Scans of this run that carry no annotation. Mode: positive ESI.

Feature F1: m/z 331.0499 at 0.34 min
peakList = [(331.0534, 1000), (287.0549, 183), (243.0657, 113), (269.0448, 86), (305.0705, 86), (225.0545, 78), (261.0747, 60), (217.0871, 45), (207.0445, 38), (328.0896, 38), (306.0710, 37), (173.0213, 34), (288.0660, 33), (203.0494, 29), (179.0404, 28), (329.0418, 27), (232.0585, 27), (235.0939, 27), (181.0601, 24), (80.9471, 23), (150.0570, 23), (162.0428, 23), (226.0601, 23), (305.0260, 23), (168.9971, 23), (240.8605, 23), (284.0964, 23), (127.9971, 22), (315.0302, 22), (183.0414, 21), (245.0449, 21), (319.0585, 20), (190.0337, 19), (149.0036, 16), (239.9166, 16), (242.9640, 16)]

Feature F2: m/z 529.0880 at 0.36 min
peakList = [(337.0616, 1000), (359.0421, 287), (338.0642, 132), (204.0286, 72), (191.0227, 63), (353.0242, 48), (403.0162, 41)]

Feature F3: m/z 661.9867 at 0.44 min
peakList = [(622.0268, 1000), (659.9833, 683), (661.9852, 311), (440.8828, 147), (316.0791, 116), (423.0816, 109), (176.0276, 96), (149.0185, 92), (317.0479, 92), (375.0108, 92), (455.0041, 89), (532.0049, 89), (315.0721, 85), (659.9308, 85), (368.0004, 82), (406.0611, 78), (557.9998, 78), (322.0158, 75), (289.0076, 72), (463.9846, 72), (369.0040, 68), (477.2100, 68), (191.0371, 55)]

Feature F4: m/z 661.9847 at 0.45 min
peakList = [(659.9843, 1000), (622.0303, 488), (315.0783, 281), (661.9753, 146), (337.0592, 142), (375.0035, 98), (488.0440, 87), (507.0680, 87), (176.0703, 78), (623.9425, 72), (511.9741, 70), (149.0081, 65), (203.0484, 63), (418.9744, 63), (513.8577, 63), (628.2164, 63), (352.9322, 61), (359.0379, 61), (370.9650, 57), (486.8539, 57), (550.9252, 57), (354.0403, 52), (415.9631, 52), (442.9724, 52), (586.9828, 50), (607.8696, 50), (658.9933, 50), (660.0699, 50), (502.9453, 44), (369.0433, 41), (566.0314, 41), (598.8216, 41)]

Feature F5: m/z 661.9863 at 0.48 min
peakList = [(659.9791, 1000), (315.0841, 240), (622.0283, 207), (316.0881, 168), (640.9221, 102), (473.0035, 80), (278.9994, 78), (198.9264, 76), (494.9469, 76), (659.9167, 73), (337.0421, 71), (518.7216, 71), (467.0031, 65), (203.0519, 63), (512.9385, 63), (219.0774, 58), (320.9026, 54), (374.7596, 52), (269.9352, 50), (324.9943, 50), (337.0667, 50), (603.0751, 50), (522.9525, 45), (647.9210, 43), (274.8445, 41), (558.0145, 41), (572.7558, 41)]

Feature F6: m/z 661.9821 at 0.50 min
peakList = [(659.9839, 1000), (622.0148, 161), (80.9496, 124), (337.0689, 124), (315.0762, 84), (331.0406, 84), (363.9950, 84), (539.0140, 84), (660.4211, 82), (255.0362, 80), (558.0214, 73), (375.0167, 71), (485.0779, 71), (550.0741, 69), (366.0677, 62), (475.9919, 62), (480.9321, 62), (544.9846, 62), (575.9996, 55), (203.0519, 53), (267.9395, 49), (369.0002, 46), (561.0113, 46), (353.0172, 44), (568.9364, 42), (625.8814, 42)]

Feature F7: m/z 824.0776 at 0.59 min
peakList = [(644.0128, 1000), (203.0523, 275), (600.7060, 106), (654.9344, 106), (315.0832, 97), (532.9079, 92), (538.6661, 86), (388.8266, 83), (460.9790, 83), (477.9211, 80), (728.1582, 80), (480.8882, 77), (506.8766, 77), (574.9848, 77), (714.7690, 77), (659.9734, 72), (458.7964, 66), (634.6926, 66), (725.9540, 63), (622.0258, 54), (645.0132, 54), (560.8290, 52), (700.9648, 49)]

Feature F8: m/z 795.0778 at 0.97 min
peakList = [(644.0101, 1000), (645.0192, 288), (174.0500, 146), (646.0154, 80), (678.5903, 57), (626.7414, 53), (644.1181, 52), (685.7931, 49), (139.1412, 47), (478.9781, 46), (192.0566, 45), (423.9805, 45), (732.9454, 41)]

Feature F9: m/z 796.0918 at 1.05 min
peakList = [(644.0068, 1000), (645.0196, 155), (174.0543, 139), (158.9690, 51), (688.8389, 44), (645.9946, 43)]

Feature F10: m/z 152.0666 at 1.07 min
peakList = [(152.0700, 1000), (110.0592, 118), (134.0601, 81), (90.9763, 74), (146.0305, 74)]

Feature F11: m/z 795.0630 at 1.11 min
peakList = [(644.0156, 1000), (174.0510, 245), (645.0109, 204)]

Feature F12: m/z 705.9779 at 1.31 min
peakList = [(644.0117, 1000), (645.0113, 196), (643.9489, 107), (642.3674, 49), (646.0217, 45)]

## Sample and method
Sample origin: Homo sapiens
Mass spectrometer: maXis
Preparation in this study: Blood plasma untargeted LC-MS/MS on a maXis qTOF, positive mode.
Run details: treatment: probe drugs (omeprazole, dextromethorphan, caffeine, midazolam); time: 000 min after dosing; material: blood plasma; clinical group: after antibiotics; method: LC-MS/MS positive mode maXis
Project: INN - Drug Metabolism Blood
Keywords: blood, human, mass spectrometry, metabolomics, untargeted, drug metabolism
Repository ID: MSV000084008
